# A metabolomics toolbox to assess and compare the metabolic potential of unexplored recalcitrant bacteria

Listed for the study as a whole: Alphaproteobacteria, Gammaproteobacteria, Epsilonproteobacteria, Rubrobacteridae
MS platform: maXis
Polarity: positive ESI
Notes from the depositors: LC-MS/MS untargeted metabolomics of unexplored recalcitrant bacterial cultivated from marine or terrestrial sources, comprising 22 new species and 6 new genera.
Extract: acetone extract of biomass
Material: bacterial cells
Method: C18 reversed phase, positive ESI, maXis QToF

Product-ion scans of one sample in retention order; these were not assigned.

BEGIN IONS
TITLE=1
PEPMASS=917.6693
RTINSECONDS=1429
90.9771 12
129.9881 15
226.9513 14
265.9632 27
401.9380 11
917.6694 999
END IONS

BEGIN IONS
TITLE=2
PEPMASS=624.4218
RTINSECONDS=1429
624.4220 999
END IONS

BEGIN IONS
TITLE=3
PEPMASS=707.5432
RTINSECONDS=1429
226.9525 31
265.9642 21
673.4518 114
673.9517 79
674.4526 41
674.9556 17
707.5443 999
END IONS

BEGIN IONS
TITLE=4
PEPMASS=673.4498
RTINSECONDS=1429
85.9979 16
90.9769 33
129.9882 26
226.9518 68
227.2010 17
265.9634 91
309.2805 12
401.9387 21
593.3773 12
593.8796 10
642.4340 11
673.4507 999
END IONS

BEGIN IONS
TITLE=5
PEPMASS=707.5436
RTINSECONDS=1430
90.9768 12
226.9517 14
265.9621 9
673.4498 139
673.9530 122
674.4525 45
674.9591 11
707.5430 999
END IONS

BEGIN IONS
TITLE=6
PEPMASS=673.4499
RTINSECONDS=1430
85.9973 10
90.9765 23
129.9877 21
226.9514 37
227.2004 23
265.9625 68
309.2782 14
362.9268 8
401.9381 15
593.3735 9
593.8783 8
601.3713 8
671.4819 10
673.4493 999
END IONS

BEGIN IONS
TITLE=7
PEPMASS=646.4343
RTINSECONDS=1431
226.9511 10
265.9628 37
304.9731 12
646.4343 999
END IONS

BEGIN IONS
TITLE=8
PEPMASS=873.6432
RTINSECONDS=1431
90.9769 14
129.9877 18
158.9640 13
226.9513 19
265.9629 23
362.9262 13
430.9141 12
873.6420 999
END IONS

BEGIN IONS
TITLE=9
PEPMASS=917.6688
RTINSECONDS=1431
90.9767 34
129.9872 39
226.9517 41
265.9628 43
401.9355 27
917.6685 999
END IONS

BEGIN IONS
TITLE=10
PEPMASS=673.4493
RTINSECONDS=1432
90.9769 22
129.9876 19
158.9648 7
226.9522 45
227.2006 28
228.2042 7
265.9633 63
309.2802 19
310.2835 6
362.9269 7
401.9391 11
593.3752 6
593.8792 5
601.3770 7
671.4870 19
673.4509 999
END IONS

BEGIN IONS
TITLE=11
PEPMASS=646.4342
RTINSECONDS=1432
129.9884 11
226.9507 12
265.9626 34
304.9744 20
646.4349 999
END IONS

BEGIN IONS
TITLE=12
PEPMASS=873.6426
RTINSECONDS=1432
90.9773 20
226.9521 24
673.4491 12
873.6441 999
END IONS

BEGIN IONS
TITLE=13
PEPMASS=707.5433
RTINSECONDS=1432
226.9522 24
673.4504 291
673.9520 214
674.4531 104
674.9555 41
707.5432 999
END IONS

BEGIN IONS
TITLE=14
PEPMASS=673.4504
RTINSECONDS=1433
85.9973 8
90.9765 18
129.9877 27
226.9521 51
227.2013 23
265.9623 82
309.2799 19
401.9377 15
593.8786 8
671.4858 38
673.4500 999
END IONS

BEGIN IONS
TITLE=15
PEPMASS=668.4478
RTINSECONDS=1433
226.9531 19
227.2007 44
307.2644 19
309.2785 20
602.4062 11
665.9518 14
668.4473 999
END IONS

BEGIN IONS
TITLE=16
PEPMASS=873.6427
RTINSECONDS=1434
90.9775 33
226.9521 32
265.9624 31
873.6415 999
END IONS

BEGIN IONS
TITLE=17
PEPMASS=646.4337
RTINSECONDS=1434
90.9773 18
129.9885 22
226.9516 15
265.9632 53
304.9741 30
646.4343 999
END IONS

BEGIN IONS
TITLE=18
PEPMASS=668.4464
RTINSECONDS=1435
226.9515 16
227.2001 17
307.2632 16
309.2794 8
665.9481 7
668.4463 999
END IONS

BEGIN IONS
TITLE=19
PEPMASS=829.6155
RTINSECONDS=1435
829.6161 999
END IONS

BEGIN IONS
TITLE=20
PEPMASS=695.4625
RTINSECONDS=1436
227.2005 34
309.2792 21
615.3899 18
615.8916 18
623.3878 18
623.8916 14
695.4628 999
END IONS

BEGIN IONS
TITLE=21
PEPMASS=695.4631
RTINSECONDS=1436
227.2005 26
309.2802 16
310.2830 9
615.3903 17
615.8931 15
623.3862 16
623.8896 12
695.4635 999
END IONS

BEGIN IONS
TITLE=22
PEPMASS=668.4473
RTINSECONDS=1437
226.9522 9
307.2629 15
634.4363 8
668.4471 999
END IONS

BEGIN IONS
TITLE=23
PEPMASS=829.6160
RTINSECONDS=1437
90.9773 29
226.9526 32
829.6166 999
END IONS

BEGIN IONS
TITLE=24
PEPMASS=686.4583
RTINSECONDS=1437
226.9525 51
265.9637 43
307.2621 35
686.4578 999
END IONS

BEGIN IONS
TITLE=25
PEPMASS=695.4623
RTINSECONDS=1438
227.2011 29
228.2045 9
309.2799 19
615.8924 7
623.8876 6
695.4624 999
END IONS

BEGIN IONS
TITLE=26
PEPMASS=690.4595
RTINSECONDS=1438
226.9524 17
227.2009 71
307.2627 24
309.2793 43
624.4209 15
687.9658 20
690.4608 999
END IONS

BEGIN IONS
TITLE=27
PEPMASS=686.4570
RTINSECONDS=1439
90.9766 42
226.9516 42
307.2635 131
686.4589 999
END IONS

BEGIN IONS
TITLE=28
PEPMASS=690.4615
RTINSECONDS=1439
90.9771 12
227.2016 38
307.2646 22
309.2805 25
656.4474 13
656.9509 15
690.4612 999
END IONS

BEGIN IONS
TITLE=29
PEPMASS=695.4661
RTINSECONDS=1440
227.2008 26
309.2796 19
695.4634 999
END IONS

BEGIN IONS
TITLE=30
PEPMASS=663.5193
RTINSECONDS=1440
663.4652 56
663.5172 999
END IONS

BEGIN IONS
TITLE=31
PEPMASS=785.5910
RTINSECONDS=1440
785.5895 999
END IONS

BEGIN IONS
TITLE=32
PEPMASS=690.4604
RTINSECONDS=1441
81.0696 8
226.9530 9
227.2007 21
307.2635 20
309.2801 9
656.4479 15
656.9470 12
690.4602 999
END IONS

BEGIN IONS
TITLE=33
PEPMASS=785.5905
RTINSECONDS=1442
785.5905 999
END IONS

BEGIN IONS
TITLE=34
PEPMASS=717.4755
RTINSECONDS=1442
637.4048 64
645.3996 31
645.9019 50
715.5501 27
717.4763 999
END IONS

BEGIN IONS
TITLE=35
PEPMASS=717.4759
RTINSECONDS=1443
227.1992 27
309.2794 26
637.4013 22
637.9081 21
645.4034 25
645.9024 24
715.5477 22
717.4765 999
END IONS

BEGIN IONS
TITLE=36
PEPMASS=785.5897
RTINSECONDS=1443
717.9780 43
785.5911 999
END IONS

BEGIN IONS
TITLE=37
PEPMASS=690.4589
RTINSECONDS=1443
90.9754 19
690.4611 999
END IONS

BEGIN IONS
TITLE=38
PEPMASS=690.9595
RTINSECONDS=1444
689.5340 155
690.4610 999
690.5366 54
690.9620 925
END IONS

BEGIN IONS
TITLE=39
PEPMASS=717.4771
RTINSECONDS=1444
227.2000 37
309.2793 18
715.5490 16
717.4772 999
END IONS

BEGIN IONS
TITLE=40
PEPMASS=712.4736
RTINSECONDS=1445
129.9879 23
227.2014 65
265.9626 62
304.9745 26
307.2643 25
309.2801 37
678.4624 30
678.9622 27
709.9775 20
712.4740 999
END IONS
